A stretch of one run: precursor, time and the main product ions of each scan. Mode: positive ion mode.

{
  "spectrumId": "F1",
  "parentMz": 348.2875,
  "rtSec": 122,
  "mz": [348.2926, 331.3162, 331.2777, 330.9987, 314.9252, 313.2751, 313.1356, 307.1912, 287.9972, 176.9853, 174.9856, 133.1024, 113.0580, 98.9861],
  "I": [100, 3, 10, 21, 3, 18, 2, 16, 6, 2, 2, 3, 9, 5]
}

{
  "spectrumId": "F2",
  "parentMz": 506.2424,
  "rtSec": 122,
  "mz": [506.2446, 489.2184, 433.1555, 377.0924, 321.0304, 241.0623, 175.0157, 147.0203],
  "I": [29, 90, 58, 100, 35, 3, 2, 9]
}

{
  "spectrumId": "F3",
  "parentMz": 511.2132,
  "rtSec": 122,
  "mz": [493.3507, 455.1380, 434.2772, 328.2938, 327.2883, 185.0758, 184.0731, 124.9996, 105.1103, 104.1073, 86.0974],
  "I": [65, 23, 3, 6, 2, 29, 100, 4, 6, 23, 3]
}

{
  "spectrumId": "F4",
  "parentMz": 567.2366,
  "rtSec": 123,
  "mz": [567.2409, 550.4561, 549.4636, 549.4289, 532.4455, 531.4378, 526.2380, 509.3985, 509.3808, 507.3373, 507.2909, 489.3138, 447.2743, 59.0627],
  "I": [100, 1, 2, 2, 8, 2, 5, 1, 5, 3, 3, 1, 1, 11]
}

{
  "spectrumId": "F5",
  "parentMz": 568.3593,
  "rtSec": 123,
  "mz": [568.3625, 510.3556, 492.3520, 184.0725, 104.1077],
  "I": [83, 100, 8, 31, 3]
}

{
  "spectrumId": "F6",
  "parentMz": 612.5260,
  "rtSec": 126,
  "mz": [612.5199, 595.4903, 577.4800, 559.4722, 541.4620, 523.4475, 435.3447, 417.3500, 405.3663, 403.3656, 401.3463, 391.3612, 375.3586, 279.2306],
  "I": [26, 65, 100, 37, 3, 3, 12, 3, 8, 3, 3, 5, 6, 4]
}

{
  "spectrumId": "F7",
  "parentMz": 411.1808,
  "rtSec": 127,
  "mz": [411.1838, 375.3300, 351.2290, 310.1593, 304.6992, 296.1848, 277.1084, 213.0845, 205.0856, 135.0844, 133.0646, 111.0481, 105.0675, 89.0574],
  "I": [100, 4, 6, 4, 6, 13, 3, 2, 3, 3, 43, 3, 3, 4]
}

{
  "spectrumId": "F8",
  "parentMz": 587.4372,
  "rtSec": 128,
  "mz": [570.4844, 552.4776, 552.4521, 551.4554, 534.4612, 531.1221, 527.1946, 516.4523, 475.0537, 471.1005, 317.2622, 281.2460, 279.2348, 235.2016],
  "I": [49, 34, 16, 14, 45, 100, 21, 12, 25, 18, 12, 17, 21, 11]
}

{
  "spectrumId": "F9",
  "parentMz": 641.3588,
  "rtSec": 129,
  "mz": [641.3633, 605.2467, 583.2697, 581.4372, 581.4081, 581.3427, 581.2415, 531.2810, 511.2032, 279.2313, 263.1396, 153.1358, 111.0925, 111.0548],
  "I": [100, 3, 3, 3, 2, 11, 2, 5, 2, 2, 2, 3, 42, 2]
}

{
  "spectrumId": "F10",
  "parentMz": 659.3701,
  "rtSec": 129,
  "mz": [659.3718, 641.4915, 641.4147, 639.4412, 615.1811, 599.3354, 599.2980, 598.3041, 476.3729, 460.2896, 460.2737, 171.1459, 129.1024, 87.0565],
  "I": [100, 2, 2, 2, 2, 3, 3, 2, 1, 2, 4, 3, 34, 7]
}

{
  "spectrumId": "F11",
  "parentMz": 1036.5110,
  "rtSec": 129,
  "mz": [1036.5142, 548.3019, 547.2715, 531.2753, 411.1810, 397.2020, 119.0859],
  "I": [55, 54, 2, 100, 3, 6, 3]
}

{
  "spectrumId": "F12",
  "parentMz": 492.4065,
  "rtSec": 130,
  "mz": [475.3816, 475.2833, 457.3631, 439.3595, 436.1543, 433.2706, 419.2288, 380.0927, 363.2590, 363.1701, 251.1997, 223.1724, 211.1289, 149.0990],
  "I": [100, 10, 20, 33, 6, 11, 12, 9, 8, 12, 47, 11, 6, 6]
}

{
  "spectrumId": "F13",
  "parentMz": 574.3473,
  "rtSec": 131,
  "mz": [557.3113, 557.2883, 556.4357, 533.1642, 514.3253, 487.2403, 454.1772, 453.1830, 296.1958, 279.1582, 205.0842, 184.0723, 149.0219, 119.0871],
  "I": [3, 7, 6, 4, 8, 4, 4, 5, 3, 100, 38, 5, 44, 3]
}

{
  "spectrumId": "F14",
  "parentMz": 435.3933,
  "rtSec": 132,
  "mz": [418.2342, 418.1591, 417.3441, 417.3166, 399.3397, 399.3129, 394.1346, 379.0946, 377.1969, 295.1970, 279.2310, 229.0072, 165.0311, 59.0623],
  "I": [15, 6, 24, 11, 7, 10, 6, 9, 27, 18, 9, 11, 8, 100]
}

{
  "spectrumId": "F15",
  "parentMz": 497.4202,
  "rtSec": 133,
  "mz": [497.4181, 479.4049, 479.3349, 462.3666, 461.4005, 444.3566, 443.3885, 437.2515, 437.2051, 437.1292, 425.3779, 377.1973, 246.1615, 184.0717],
  "I": [66, 15, 12, 5, 24, 6, 32, 12, 25, 19, 7, 100, 5, 16]
}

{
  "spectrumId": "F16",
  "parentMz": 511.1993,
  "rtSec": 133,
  "mz": [511.1994, 494.4074, 494.2499, 493.3482, 457.4117, 455.1372, 453.1806, 451.3374, 451.3151, 325.2210, 293.1916, 185.0769, 184.0723, 104.1055],
  "I": [100, 1, 2, 5, 1, 22, 1, 1, 1, 1, 1, 2, 7, 2]
}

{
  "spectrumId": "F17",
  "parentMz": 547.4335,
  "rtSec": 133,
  "mz": [547.4269, 531.2749, 529.4413, 529.4133, 488.2822, 487.2876, 433.3300, 415.3290, 342.3077, 341.3046, 147.9850, 146.9816, 59.0627],
  "I": [40, 5, 3, 3, 100, 15, 2, 3, 25, 6, 2, 18, 14]
}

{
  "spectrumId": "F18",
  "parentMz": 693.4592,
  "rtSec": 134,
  "mz": [693.4586, 651.4400, 633.4323, 591.4349, 573.4144, 573.3448, 437.2092, 377.1996],
  "I": [100, 2, 28, 1, 21, 1, 1, 2]
}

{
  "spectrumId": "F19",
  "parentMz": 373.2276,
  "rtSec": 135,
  "mz": [356.3257, 356.2977, 355.2276, 355.2106, 315.1773, 313.2175, 313.2036, 295.1935, 294.2541, 271.1736, 264.2434, 263.2372, 235.1456, 199.1504],
  "I": [4, 3, 24, 14, 6, 6, 6, 100, 3, 4, 5, 5, 12, 2]
}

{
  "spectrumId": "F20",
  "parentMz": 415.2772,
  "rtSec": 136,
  "mz": [415.2801, 355.2519, 355.2176, 313.2051, 295.1951, 119.0851],
  "I": [16, 4, 20, 5, 100, 7]
}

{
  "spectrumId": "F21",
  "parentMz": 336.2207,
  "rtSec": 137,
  "mz": [336.2223, 319.2879, 313.2105, 295.1952, 151.0919],
  "I": [10, 4, 3, 100, 2]
}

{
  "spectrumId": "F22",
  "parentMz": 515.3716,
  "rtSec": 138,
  "mz": [515.3699, 498.4234, 471.1971, 462.3947, 455.2495, 452.4125, 444.3873, 444.3785, 434.4030, 411.1648, 291.1912, 273.1830, 265.1772, 247.1658],
  "I": [100, 4, 1, 2, 2, 2, 1, 1, 4, 2, 5, 13, 14, 11]
}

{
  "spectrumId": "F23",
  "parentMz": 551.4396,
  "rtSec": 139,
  "mz": [534.2955, 533.4705, 533.4479, 515.4237, 506.3603, 491.2451, 414.1904, 295.1930, 238.1690, 237.1650, 184.0687, 120.0914, 119.0844, 59.0627],
  "I": [100, 8, 14, 8, 8, 7, 7, 41, 12, 17, 17, 13, 23, 14]
}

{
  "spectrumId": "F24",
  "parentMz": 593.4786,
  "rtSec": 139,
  "mz": [593.4711, 576.4608, 575.4642, 558.4547, 557.4672, 557.4462, 552.4696, 533.3459, 447.3547, 404.3571, 403.3669, 389.3448, 280.2365, 279.2308],
  "I": [100, 11, 12, 10, 4, 2, 2, 4, 1, 1, 1, 2, 1, 2]
}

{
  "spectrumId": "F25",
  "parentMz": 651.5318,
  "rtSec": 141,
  "mz": [651.5291, 634.3752, 634.3287, 593.4572, 525.3852, 524.3408, 321.2320, 219.1782, 185.0727, 184.0715, 125.0043, 59.0632],
  "I": [100, 3, 3, 2, 2, 1, 1, 1, 3, 20, 1, 6]
}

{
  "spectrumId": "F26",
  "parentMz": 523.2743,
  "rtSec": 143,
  "mz": [523.2770, 506.3668, 505.4241, 505.3329, 487.4184, 469.4079, 463.3053, 463.2253, 403.2118, 345.2860, 237.1844, 235.1468, 184.0667, 59.0625],
  "I": [100, 2, 21, 4, 6, 6, 3, 4, 17, 2, 3, 4, 3, 10]
}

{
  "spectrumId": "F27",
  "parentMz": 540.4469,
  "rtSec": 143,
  "mz": [540.4492, 538.7299, 523.4225, 505.4271, 327.2026, 283.1742, 239.1488, 221.1385, 177.1118, 133.0854, 89.0599],
  "I": [100, 1, 14, 1, 51, 2, 2, 2, 6, 12, 5]
}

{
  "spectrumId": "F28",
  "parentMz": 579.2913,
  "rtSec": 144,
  "mz": [579.2882, 561.4836, 543.4904, 525.3704, 524.3719, 301.1412],
  "I": [30, 14, 2, 3, 6, 100]
}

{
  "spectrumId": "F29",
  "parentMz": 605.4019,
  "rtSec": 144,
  "mz": [605.4017, 603.4962, 587.4677, 547.3633, 488.2792, 327.2269, 323.2264, 322.2157, 321.2072, 305.2324, 301.1418],
  "I": [100, 1, 2, 4, 2, 14, 1, 3, 2, 1, 10]
}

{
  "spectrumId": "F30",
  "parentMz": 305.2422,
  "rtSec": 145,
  "mz": [305.2426, 303.2251, 303.2111, 288.2126, 235.1540, 232.0820, 175.0762, 170.0800, 132.0548, 127.1104, 113.0579, 95.0890],
  "I": [100, 1, 5, 4, 1, 1, 6, 1, 1, 1, 2, 1]
}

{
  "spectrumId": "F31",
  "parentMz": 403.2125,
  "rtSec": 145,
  "mz": [403.2141, 362.2359, 343.2043, 321.2099],
  "I": [100, 15, 17, 85]
}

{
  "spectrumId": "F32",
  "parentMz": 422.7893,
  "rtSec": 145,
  "mz": [422.7876, 382.2449, 381.2688, 381.2260, 362.2274, 340.2212, 339.2186, 323.2309, 322.2124, 321.2115, 282.1640, 240.1022, 184.0706, 118.9204],
  "I": [33, 6, 3, 5, 5, 7, 3, 14, 80, 100, 8, 4, 9, 2]
}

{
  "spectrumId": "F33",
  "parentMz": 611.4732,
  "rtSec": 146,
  "mz": [594.4839, 593.4620, 576.4723, 558.4594, 524.3732, 506.3596, 404.3630, 390.3566, 329.2335, 328.2322, 295.2273, 280.2350, 279.2277, 184.0732],
  "I": [75, 6, 96, 25, 100, 6, 11, 7, 6, 9, 8, 14, 11, 8]
}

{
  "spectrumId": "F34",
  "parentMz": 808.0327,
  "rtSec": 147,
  "mz": [808.0344, 805.9804, 748.4832, 748.4005, 748.3116, 747.4894, 712.2755, 547.3633, 546.3547, 526.2685, 525.3283, 487.2810],
  "I": [31, 5, 6, 2, 2, 5, 3, 18, 100, 4, 3, 33]
}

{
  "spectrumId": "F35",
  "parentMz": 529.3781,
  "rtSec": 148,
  "mz": [529.3824, 511.4447, 511.4167, 511.2117, 493.3276, 488.2067, 470.3141, 470.2878, 469.2974, 469.2546, 426.2713, 209.1570, 104.1082, 59.0625],
  "I": [100, 4, 8, 5, 2, 3, 17, 4, 2, 2, 8, 2, 6, 2]
}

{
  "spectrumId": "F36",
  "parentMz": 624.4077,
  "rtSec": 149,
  "mz": [617.4907, 607.4938, 607.4709, 607.3785, 588.5282, 571.4767, 571.4328, 563.3414, 553.4548, 524.3876, 524.3607, 346.2269, 344.2561, 59.0617],
  "I": [30, 35, 26, 13, 14, 18, 11, 11, 28, 10, 30, 11, 8, 100]
}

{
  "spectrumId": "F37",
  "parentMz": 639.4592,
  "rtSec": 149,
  "mz": [639.4586, 622.3245, 621.4563, 583.2509, 582.2440, 579.4099, 527.1902, 526.1855, 471.1180, 470.1309, 395.0932, 361.2346, 359.2201, 339.0269],
  "I": [100, 3, 2, 21, 4, 1, 6, 3, 1, 1, 1, 2, 6, 1]
}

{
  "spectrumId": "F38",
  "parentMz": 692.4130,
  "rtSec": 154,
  "mz": [692.4199, 675.3873, 632.4238, 619.3267, 563.2660, 545.2526, 541.3170, 295.1123, 119.0851],
  "I": [74, 100, 2, 4, 12, 5, 3, 2, 7]
}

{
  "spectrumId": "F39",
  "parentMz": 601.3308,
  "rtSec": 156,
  "mz": [601.3285, 583.4920, 583.4740, 541.3556, 437.1953, 416.2629, 323.2767, 321.2710, 321.2606, 133.0891, 119.0904, 89.0608, 85.1026, 71.0610],
  "I": [100, 3, 7, 4, 3, 2, 12, 5, 7, 6, 1, 1, 2, 20]
}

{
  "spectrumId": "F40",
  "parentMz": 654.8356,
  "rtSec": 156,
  "mz": [638.3090, 637.3051, 582.2472, 581.2424, 526.1833, 525.1802, 469.1176, 393.0862, 337.0223],
  "I": [100, 88, 33, 48, 8, 15, 3, 5, 6]
}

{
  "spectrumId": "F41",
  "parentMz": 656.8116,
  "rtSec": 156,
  "mz": [656.8086, 654.3323, 648.2950, 640.3166, 639.3133, 638.3084, 637.3049, 584.2549, 583.2495, 582.2488, 581.2442, 527.1879, 526.1880, 525.1822],
  "I": [29, 12, 4, 41, 100, 10, 79, 9, 38, 10, 26, 7, 5, 6]
}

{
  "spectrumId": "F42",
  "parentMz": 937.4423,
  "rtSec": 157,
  "mz": [937.4375, 659.2869, 301.1402],
  "I": [100, 86, 33]
}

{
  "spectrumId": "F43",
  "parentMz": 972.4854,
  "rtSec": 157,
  "mz": [972.4835, 655.3339, 654.3319, 638.3113, 637.3057, 582.2502, 581.2441, 525.1824],
  "I": [28, 6, 38, 19, 100, 2, 15, 3]
}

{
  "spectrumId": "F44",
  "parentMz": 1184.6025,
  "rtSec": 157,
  "mz": [1184.6036, 654.3342, 637.3035, 548.3004, 531.2748, 411.1792, 397.2007, 119.0853],
  "I": [62, 3, 7, 17, 100, 2, 5, 2]
}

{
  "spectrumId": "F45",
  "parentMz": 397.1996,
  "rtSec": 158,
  "mz": [397.2020, 380.3200, 379.3297, 337.3113, 315.2301, 296.2007, 295.1910, 263.1279, 135.0819, 133.1047, 133.0653, 129.0569, 119.0848, 69.0349],
  "I": [100, 2, 2, 3, 3, 2, 3, 29, 6, 2, 9, 1, 47, 2]
}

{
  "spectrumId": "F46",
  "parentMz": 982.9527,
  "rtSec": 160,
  "mz": [982.9423, 923.2957, 676.2627, 675.2602, 659.2845, 655.3519, 654.3348, 638.3028, 637.3058, 582.2474, 581.2401],
  "I": [60, 2, 19, 100, 7, 3, 29, 16, 92, 4, 14]
}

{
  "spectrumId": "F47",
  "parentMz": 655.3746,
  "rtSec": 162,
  "mz": [638.3093, 637.3064, 582.2473, 581.2434, 526.1856, 525.1806],
  "I": [100, 3, 33, 7, 8, 3]
}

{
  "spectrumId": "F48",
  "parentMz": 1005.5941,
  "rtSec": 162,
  "mz": [1005.5989, 945.5101, 735.2592, 369.2977],
  "I": [47, 15, 2, 100]
}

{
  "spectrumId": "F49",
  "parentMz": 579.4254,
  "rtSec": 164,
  "mz": [579.4271, 570.9164, 561.4869, 543.4761, 301.1405],
  "I": [30, 4, 10, 2, 100]
}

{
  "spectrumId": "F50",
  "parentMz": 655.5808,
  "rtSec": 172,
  "mz": [638.3096, 582.2490, 581.2471, 526.1894, 525.1751, 444.3463, 59.0617],
  "I": [100, 33, 3, 7, 2, 2, 19]
}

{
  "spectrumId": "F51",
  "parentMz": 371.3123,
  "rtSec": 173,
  "mz": [356.0676, 355.0694, 354.3444, 339.0467, 281.0535, 268.9821, 268.9649, 266.9987, 250.9646, 248.9919, 147.0636, 129.0514, 73.0495, 59.0633],
  "I": [4, 100, 13, 5, 11, 7, 7, 72, 8, 10, 7, 6, 12, 19]
}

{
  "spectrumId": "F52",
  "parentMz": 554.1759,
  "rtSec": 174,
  "mz": [554.1711, 537.4360, 537.1532, 519.1405, 445.1236, 371.1027, 355.0714, 341.0206, 297.0838, 281.0516, 266.9994, 223.0635, 207.0322],
  "I": [31, 4, 12, 5, 3, 100, 66, 3, 6, 23, 18, 25, 9]
}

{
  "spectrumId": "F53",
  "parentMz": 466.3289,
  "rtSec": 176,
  "mz": [466.3321, 449.3959, 449.3728, 448.3154, 431.3734, 431.3505, 430.3782, 413.3475, 403.3569, 312.3299, 294.3156, 239.1496, 133.0836, 89.0611],
  "I": [100, 3, 9, 11, 5, 9, 1, 2, 13, 9, 18, 6, 2, 2]
}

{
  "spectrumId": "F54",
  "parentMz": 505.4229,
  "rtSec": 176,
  "mz": [487.4125, 469.3928, 451.3992, 237.1923, 225.1835, 59.0611],
  "I": [100, 62, 9, 51, 25, 16]
}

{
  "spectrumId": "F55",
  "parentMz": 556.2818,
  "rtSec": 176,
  "mz": [539.2554, 539.1527, 373.1009, 372.1039, 371.1035, 357.0700, 356.0730, 355.0719, 283.0473, 281.0497, 268.9980, 266.9993, 225.0619, 223.0626],
  "I": [43, 14, 100, 23, 35, 70, 19, 24, 17, 13, 16, 12, 14, 19]
}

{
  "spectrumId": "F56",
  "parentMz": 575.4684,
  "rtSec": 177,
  "mz": [575.4664, 557.4618, 539.4526, 461.3665, 433.3295, 433.1525, 377.0873, 335.1848, 280.1650, 279.1587, 206.0879, 205.0865, 150.0277, 149.0233],
  "I": [100, 34, 9, 7, 4, 12, 4, 5, 12, 11, 5, 8, 5, 16]
}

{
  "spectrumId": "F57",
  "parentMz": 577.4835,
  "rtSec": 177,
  "mz": [577.4854, 559.4725, 545.4324, 541.4687, 532.2777, 523.4310, 517.3442, 463.3677, 435.3493, 435.1613, 405.3660, 391.3518, 293.2326, 279.2310],
  "I": [100, 74, 11, 14, 15, 5, 6, 6, 11, 6, 8, 14, 5, 7]
}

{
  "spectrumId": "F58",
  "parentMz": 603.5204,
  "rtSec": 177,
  "mz": [603.5179, 585.5188, 585.4612, 545.2860, 543.4114, 543.3751, 543.2206, 435.1711, 379.1102, 325.2719, 323.2784, 229.0008, 183.0429, 59.0620],
  "I": [100, 2, 3, 4, 2, 4, 1, 17, 2, 2, 19, 3, 2, 5]
}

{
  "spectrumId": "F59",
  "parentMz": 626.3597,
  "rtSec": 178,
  "mz": [626.3588, 609.4974, 609.4446, 609.4125, 609.3843, 609.2728, 591.4976, 591.4586, 566.3629, 555.4072, 433.3649, 415.0473, 167.0692, 88.1124],
  "I": [100, 10, 1, 1, 2, 1, 1, 4, 2, 1, 6, 2, 2, 12]
}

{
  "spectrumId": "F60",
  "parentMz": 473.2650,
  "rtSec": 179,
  "mz": [473.2678, 471.7556, 420.3975, 420.3853, 414.2748, 413.2585, 88.1111, 59.0629],
  "I": [100, 1, 4, 1, 1, 1, 6, 12]
}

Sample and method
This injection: method: reversed-phase LC-MS QTOF positive mode; run type: pooled QC
Data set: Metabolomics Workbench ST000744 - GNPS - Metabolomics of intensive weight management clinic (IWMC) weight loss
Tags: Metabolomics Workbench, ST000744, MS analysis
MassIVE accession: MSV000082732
